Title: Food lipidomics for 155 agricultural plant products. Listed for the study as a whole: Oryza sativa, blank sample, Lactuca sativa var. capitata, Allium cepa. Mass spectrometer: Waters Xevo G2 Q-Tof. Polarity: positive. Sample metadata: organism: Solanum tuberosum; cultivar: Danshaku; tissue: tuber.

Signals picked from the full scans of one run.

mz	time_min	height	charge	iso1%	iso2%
170.124	2.49	5.4e2	-	-	-
283.282	2.49	3.9e2	-	-	-
191.091	2.49	3.4e2	-	-	-
197.000	2.49	2.9e2	-	-	-
567.375	2.50	8.3e2	-	-	-
314.274	2.50	4.8e2	-	-	-
601.415	2.51	7.7e2	1	34	-
156.138	2.51	2.7e2	-	-	-
283.288	2.51	2.6e2	-	-	-
371.099	2.51	3.6e2	-	-	-
139.120	2.52	2.2e2	-	-	-
129.101	2.52	5.1e2	-	-	-
149.934	2.53	5.0e2	-	-	-
182.984	2.53	2.4e2	-	-	-
170.128	2.53	7.4e2	-	-	-
524.367	2.54	2.6e2	-	-	-
149.022	2.54	2.3e2	-	-	-
580.405	2.54	2.2e2	-	-	-
690.481	2.55	3.0e2	-	-	-
171.137	2.55	2.4e2	-	-	-
207.163	2.55	3.6e2	-	-	-
812.527	2.55	2.6e2	-	-	-
155.110	2.56	3.1e2	-	-	-
271.277	2.57	6.5e2	-	-	-
788.599	2.57	3.6e2	-	-	-
594.431	2.57	2.8e2	-	-	-
129.103	2.58	4.5e2	-	-	-
371.089	2.58	4.2e2	-	-	-
187.125	2.58	2.9e2	-	-	-
594.399	2.59	3.4e2	-	-	-
151.126	2.59	2.5e2	-	-	-
149.935	2.59	6.8e2	-	-	-
279.095	2.60	2.4e2	-	-	-
190.956	2.60	6.1e2	-	-	-
328.320	2.60	3.2e2	-	-	-
190.960	2.61	7.3e2	-	-	-
111.091	2.61	2.3e2	-	-	-
170.131	2.61	8.3e2	-	-	-
171.150	2.62	7.6e2	-	-	-
328.316	2.63	3.7e2	-	-	-
169.139	2.63	2.7e2	-	-	-
196.996	2.63	3.1e2	-	-	-
169.129	2.63	2.9e2	-	-	-
279.156	2.64	2.3e2	-	-	-
169.133	2.65	4.8e2	-	-	-
185.157	2.66	2.5e2	-	-	-
301.217	2.66	4.4e2	-	-	-
335.159	2.67	3.9e2	-	-	-
812.545	2.67	2.5e2	-	-	-
207.160	2.67	3.9e2	-	-	-
567.385	2.67	4.8e2	-	-	-
389.149	2.68	3.2e2	-	-	-
141.094	2.68	2.4e2	-	-	-
219.175	2.69	2.6e2	-	-	-
139.049	2.70	2.5e2	-	-	-
170.132	2.70	6.5e2	-	-	-
445.375	2.70	4.7e2	-	-	-
345.295	2.70	3.9e2	-	-	-
199.171	2.70	3.7e2	-	-	-
193.158	2.71	8.1e2	-	-	-
175.147	2.71	4.9e2	-	-	-
445.392	2.71	6.3e2	-	-	-
444.383	2.71	5.2e2	-	-	-
431.382	2.71	4.0e2	-	-	-
270.244	2.71	3.0e2	-	-	-
601.416	2.71	3.0e2	-	-	-
301.212	2.71	2.5e2	-	-	-
226.184	2.72	3.0e2	-	-	-
788.556	2.72	2.4e2	-	-	-
193.160	2.72	5.7e2	-	-	-
163.149	2.72	2.4e2	-	-	-
432.379	2.72	2.3e2	-	-	-
188.957	2.73	6.6e2	-	-	-
301.221	2.73	4.8e2	-	-	-
149.024	2.73	3.3e2	-	-	-
171.148	2.73	4.2e2	-	-	-
754.508	2.74	4.6e2	1	41	-
600.419	2.74	2.8e2	-	-	-
171.155	2.74	5.6e2	-	-	-
567.393	2.74	2.7e2	-	-	-
170.131	2.76	4.7e2	-	-	-
271.276	2.76	3.4e2	-	-	-
128.108	2.76	3.2e2	-	-	-
149.028	2.76	4.4e2	-	-	-
814.559	2.76	3.7e2	-	-	-
213.182	2.76	2.2e2	-	-	-
284.298	2.77	3.7e2	-	-	-
155.117	2.77	2.8e2	-	-	-
279.160	2.77	2.3e2	-	-	-
197.000	2.78	3.4e2	-	-	-
300.289	2.79	2.4e2	-	-	-
149.021	2.79	5.3e2	-	-	-
271.271	2.80	3.2e2	-	-	-
142.122	2.80	2.8e2	-	-	-
207.157	2.80	2.8e2	-	-	-
279.090	2.80	2.2e2	-	-	-
391.289	2.81	3.6e2	-	-	-
566.374	2.81	6.6e2	-	-	-
213.188	2.82	6.1e2	-	-	-
169.132	2.83	4.4e2	-	-	-
242.208	2.83	3.0e2	-	-	-
229.202	2.84	3.0e2	-	-	-
446.412	2.84	2.7e2	-	-	-
149.022	2.84	4.7e2	-	-	-
567.376	2.84	4.1e2	-	-	-
227.164	2.84	3.1e2	-	-	-
151.121	2.84	2.9e2	-	-	-
271.275	2.84	2.4e2	-	-	-
198.180	2.84	2.2e2	-	-	-
211.170	2.85	7.6e2	-	-	-
193.161	2.85	6.9e2	-	-	-
566.386	2.85	6.9e2	-	-	-
287.226	2.85	5.0e2	-	-	-
181.162	2.85	4.5e2	-	-	-
175.149	2.85	4.0e2	-	-	-
227.214	2.85	2.7e2	-	-	-
444.381	2.85	5.8e2	-	-	-
285.304	2.85	5.3e2	-	-	-
209.156	2.85	4.4e2	-	-	-
473.387	2.85	3.5e2	-	-	-
417.361	2.85	2.8e2	-	-	-
163.146	2.86	3.7e2	-	-	-
198.186	2.86	2.9e2	-	-	-
188.961	2.86	7.7e2	-	-	-
183.145	2.86	3.0e2	-	-	-
445.407	2.87	4.6e2	-	-	-
226.185	2.87	3.0e2	-	-	-
566.378	2.87	6.6e2	-	-	-
128.107	2.87	4.0e2	-	-	-
149.022	2.87	3.9e2	-	-	-
158.153	2.87	3.0e2	-	-	-
173.135	2.87	2.3e2	-	-	-
213.147	2.87	2.2e2	-	-	-
169.133	2.88	4.9e2	-	-	-
445.390	2.89	2.5e2	-	-	-
183.148	2.89	2.5e2	-	-	-
128.112	2.90	2.6e2	-	-	-
213.186	2.91	3.3e2	-	-	-
129.105	2.91	3.0e2	-	-	-
199.168	2.93	6.2e2	-	-	-
151.124	2.93	3.6e2	-	-	-
207.156	2.93	3.0e2	-	-	-
183.146	2.93	2.8e2	-	-	-
188.960	2.93	6.9e2	-	-	-
790.566	2.93	2.9e2	-	-	-
798.564	2.93	2.9e2	-	-	-
797.550	2.94	3.8e2	-	-	-
813.541	2.94	2.3e2	-	-	-
341.303	2.95	5.0e2	-	-	-
213.191	2.95	3.1e2	-	-	-
207.160	2.95	2.4e2	-	-	-
359.318	2.95	7.4e2	-	-	-
566.363	2.95	3.1e2	-	-	-
381.306	2.96	4.3e2	-	-	-
450.366	2.96	2.7e2	-	-	-
128.110	2.96	2.6e2	-	-	-
392.288	2.96	2.2e2	-	-	-
209.083	2.96	2.2e2	-	-	-
111.092	2.97	2.2e2	-	-	-
188.956	2.97	7.6e2	-	-	-
360.321	2.97	2.4e2	-	-	-
215.016	2.97	2.2e2	-	-	-
796.550	2.98	8.1e2	-	-	-
812.548	2.98	5.7e2	-	-	-
566.386	2.98	4.5e2	-	-	-
381.285	2.98	2.7e2	-	-	-
147.933	2.99	8.3e2	-	-	-
146.116	2.99	3.5e2	-	-	-
167.037	3.00	3.8e2	-	-	-
795.537	3.00	2.3e2	-	-	-
171.149	3.00	6.6e2	-	-	-
142.124	3.00	2.8e2	-	-	-
199.169	3.00	2.6e2	-	-	-
812.535	3.00	2.5e2	-	-	-
190.958	3.01	7.0e2	-	-	-
213.184	3.01	4.6e2	1	11	-
566.372	3.02	2.4e2	-	-	-
301.211	3.02	2.2e2	-	-	-
310.308	3.02	5.4e2	-	-	-
301.219	3.02	2.7e2	-	-	-
190.963	3.03	5.8e2	-	-	-
183.137	3.03	2.9e2	-	-	-
311.309	3.03	2.5e2	-	-	-
139.125	3.03	2.4e2	-	-	-
188.958	3.04	5.7e2	-	-	-
464.350	3.04	3.4e2	-	-	-
142.127	3.05	3.5e2	-	-	-
429.236	3.06	3.9e2	-	-	-
168.038	3.06	2.4e2	-	-	-
584.409	3.07	8.2e2	-	-	-
478.351	3.07	4.7e2	-	-	-
183.150	3.07	2.4e2	-	-	-
449.336	3.07	5.6e2	-	-	-
803.553	3.08	4.9e2	-	-	-
451.357	3.08	3.7e2	-	-	-
191.073	3.09	6.3e2	-	-	-
155.118	3.09	2.6e2	-	-	-
237.115	3.10	3.3e2	-	-	-
566.393	3.11	5.8e2	-	-	-
171.151	3.11	5.0e2	-	-	-
798.591	3.11	4.5e2	-	-	-
114.092	3.11	2.9e2	-	-	-
191.069	3.13	8.1e2	-	-	-
451.362	3.13	4.0e2	-	-	-
261.146	3.14	5.2e2	-	-	-
478.361	3.14	2.8e2	-	-	-
169.134	3.15	5.1e2	-	-	-
815.561	3.15	4.1e2	-	-	-
814.536	3.15	5.5e2	-	-	-
372.328	3.15	5.3e2	-	-	-
815.529	3.15	4.7e2	-	-	-
798.565	3.16	6.6e2	-	-	-
207.157	3.16	4.0e2	-	-	-
199.166	3.16	2.2e2	-	-	-
1167.889	3.18	4.7e2	-	-	-
814.583	3.18	4.7e2	-	-	-
987.687	3.18	3.7e2	-	-	-
129.054	3.18	2.6e2	-	-	-
712.486	3.18	2.5e2	-	-	-
613.386	3.19	6.2e2	1	33	-
397.369	3.19	5.4e2	-	-	-
251.174	3.19	3.2e2	-	-	-
581.431	3.19	3.2e2	-	-	-
987.700	3.19	2.6e2	-	-	-
393.298	3.19	5.4e2	-	-	-
169.132	3.19	3.4e2	-	-	-
772.527	3.19	3.1e2	-	-	-
257.228	3.19	3.0e2	-	-	-
478.343	3.20	7.0e2	-	-	-
634.506	3.20	4.8e2	1	39	-
413.259	3.20	6.9e2	-	-	-
567.389	3.20	4.2e2	-	-	-
566.371	3.20	8.1e2	-	-	-
855.506	3.20	3.7e2	1	80	-
799.561	3.20	2.8e2	-	-	-
393.289	3.21	4.8e2	-	-	-
188.963	3.21	4.0e2	-	-	-
128.107	3.21	4.0e2	-	-	-
566.402	3.21	2.8e2	-	-	-
190.958	3.21	6.7e2	-	-	-
873.545	3.22	4.9e2	-	-	-
191.067	3.22	4.2e2	-	-	-
856.527	3.22	3.9e2	-	-	-
170.130	3.22	7.3e2	-	-	-
190.963	3.22	7.2e2	-	-	-
188.960	3.23	7.9e2	-	-	-
422.316	3.23	4.1e2	-	-	-
872.513	3.23	3.2e2	-	-	-
280.164	3.23	2.2e2	-	-	-
279.094	3.24	2.9e2	-	-	-
451.358	3.24	3.6e2	-	-	-
129.107	3.24	2.3e2	-	-	-
149.931	3.25	8.2e2	-	-	-
301.217	3.25	3.9e2	-	-	-
796.550	3.25	3.8e2	-	-	-
413.277	3.25	2.3e2	-	-	-
690.510	3.25	2.2e2	-	-	-
383.366	3.26	2.2e2	-	-	-
147.929	3.26	8.2e2	-	-	-
169.138	3.26	6.4e2	-	-	-
190.945	3.26	3.8e2	-	-	-
183.151	3.26	3.4e2	-	-	-
567.398	3.26	2.2e2	-	-	-
114.092	3.27	2.3e2	-	-	-
171.147	3.27	5.8e2	-	-	-
139.121	3.27	4.2e2	-	-	-
634.503	3.27	2.9e2	-	-	-
790.548	3.28	5.5e2	1	40	-
279.156	3.28	7.9e2	-	-	-
396.363	3.28	5.4e2	-	-	-
581.434	3.28	2.6e2	-	-	-
149.934	3.29	8.2e2	-	-	-
593.473	3.29	7.0e2	-	-	-
208.167	3.29	3.2e2	-	-	-
451.377	3.29	2.3e2	-	-	-
301.214	3.29	4.3e2	-	-	-
566.377	3.29	2.6e2	-	-	-
147.933	3.29	6.8e2	-	-	-
279.167	3.29	5.8e2	-	-	-
313.321	3.29	4.5e2	-	-	-
828.574	3.29	4.1e2	-	-	-
714.504	3.29	3.7e2	-	-	-
372.313	3.29	2.2e2	-	-	-
255.213	3.30	5.2e2	-	-	-
634.515	3.30	3.4e2	-	-	-
1171.852	3.30	3.3e2	-	-	-
197.004	3.30	2.5e2	-	-	-
1172.826	3.30	2.2e2	-	-	-
151.126	3.31	4.9e2	-	-	-
774.561	3.31	4.3e2	-	-	-
436.359	3.31	3.3e2	-	-	-
828.553	3.31	2.3e2	-	-	-
171.151	3.32	4.9e2	-	-	-
772.559	3.32	2.5e2	-	-	-
169.132	3.32	5.9e2	-	-	-
360.320	3.34	5.4e2	-	-	-
322.319	3.34	3.2e2	-	-	-
142.124	3.34	2.2e2	-	-	-
1117.674	3.35	3.8e2	-	-	-
828.522	3.37	3.4e2	-	-	-
1116.683	3.38	4.2e2	-	-	-
879.506	3.39	4.6e2	-	-	-
615.397	3.39	4.1e2	-	-	-
774.550	3.39	3.2e2	-	-	-
129.103	3.39	2.6e2	-	-	-
450.356	3.39	5.7e2	-	-	-
171.148	3.39	5.2e2	-	-	-
1176.845	3.39	3.7e2	-	-	-
566.385	3.39	3.2e2	-	-	-
147.929	3.40	6.0e2	-	-	-
1170.949	3.40	3.5e2	-	-	-
637.523	3.40	2.3e2	-	-	-
199.165	3.40	3.3e2	-	-	-
155.076	3.40	3.1e2	-	-	-
436.346	3.40	2.4e2	-	-	-
758.581	3.40	2.2e2	-	-	-
170.131	3.41	6.8e2	-	-	-
128.105	3.41	4.6e2	-	-	-
167.031	3.41	3.9e2	-	-	-
585.428	3.41	3.4e2	-	-	-
600.432	3.41	8.2e2	1	24	-
608.491	3.41	6.9e2	-	-	-
188.960	3.41	5.4e2	-	-	-
190.957	3.41	4.0e2	-	-	-
149.936	3.42	3.5e2	-	-	-
584.417	3.42	3.4e2	-	-	-
280.161	3.42	2.5e2	-	-	-
279.164	3.42	4.2e2	-	-	-
151.124	3.42	3.8e2	-	-	-
566.367	3.42	3.3e2	-	-	-
293.178	3.42	2.8e2	-	-	-
675.681	3.42	2.7e2	-	-	-
191.072	3.42	2.2e2	-	-	-
708.513	3.44	3.2e2	-	-	-
207.159	3.44	2.7e2	-	-	-
196.998	3.44	2.3e2	-	-	-
566.393	3.44	5.0e2	-	-	-
874.558	3.44	4.3e2	-	-	-
139.121	3.44	4.8e2	-	-	-
450.346	3.44	3.0e2	-	-	-
585.410	3.44	2.9e2	-	-	-
478.394	3.44	2.4e2	-	-	-
392.294	3.45	8.1e2	-	-	-
687.515	3.45	3.2e2	-	-	-
816.578	3.46	2.4e2	-	-	-
686.527	3.46	3.3e2	-	-	-
285.223	3.46	2.2e2	-	-	-
570.434	3.47	3.0e2	-	-	-
690.506	3.47	2.8e2	-	-	-
413.263	3.47	2.2e2	-	-	-
488.394	3.47	3.3e2	-	-	-
149.928	3.47	4.9e2	-	-	-
478.386	3.47	2.9e2	-	-	-
371.314	3.47	2.8e2	-	-	-
714.499	3.48	2.9e2	-	-	-
137.107	3.48	2.6e2	-	-	-
185.118	3.48	3.4e2	-	-	-
128.108	3.48	2.8e2	-	-	-
427.386	3.48	2.3e2	-	-	-
199.173	3.49	3.4e2	-	-	-
414.431	3.49	3.3e2	-	-	-
209.085	3.49	2.6e2	-	-	-
190.958	3.49	6.6e2	-	-	-
399.353	3.49	5.4e2	-	-	-
450.356	3.49	3.5e2	-	-	-
183.146	3.49	2.4e2	-	-	-
125.106	3.50	2.2e2	-	-	-
724.499	3.50	4.0e2	-	-	-
420.313	3.50	4.0e2	-	-	-
551.434	3.50	3.9e2	-	-	-
830.536	3.50	2.8e2	-	-	-
149.937	3.50	2.5e2	-	-	-
149.932	3.51	8.1e2	-	-	-
613.478	3.51	7.0e2	-	-	-
399.346	3.51	5.9e2	-	-	-
764.537	3.51	5.2e2	-	-	-
209.080	3.51	4.1e2	-	-	-
301.217	3.51	4.0e2	-	-	-
775.553	3.51	2.3e2	-	-	-
975.554	3.52	5.8e2	-	-	-
982.644	3.52	5.1e2	-	-	-
804.547	3.52	4.9e2	-	-	-
968.623	3.52	3.9e2	-	-	-
776.550	3.52	3.5e2	-	-	-
995.643	3.53	7.0e2	1	97	-
392.292	3.53	4.9e2	-	-	-
714.511	3.53	2.8e2	-	-	-
279.158	3.55	4.2e2	-	-	-
712.493	3.55	2.2e2	-	-	-
752.521	3.58	7.8e2	1	52	-
861.567	3.58	7.3e2	-	-	-
804.534	3.58	4.3e2	-	-	-
600.508	3.58	6.7e2	-	-	-
167.031	3.60	4.6e2	-	-	-
207.160	3.60	2.8e2	-	-	-
170.157	3.60	2.2e2	-	-	-
830.568	3.61	4.4e2	-	-	-
762.528	3.62	7.7e2	-	-	-
149.020	3.65	7.1e2	-	-	-
170.133	3.65	6.3e2	-	-	-
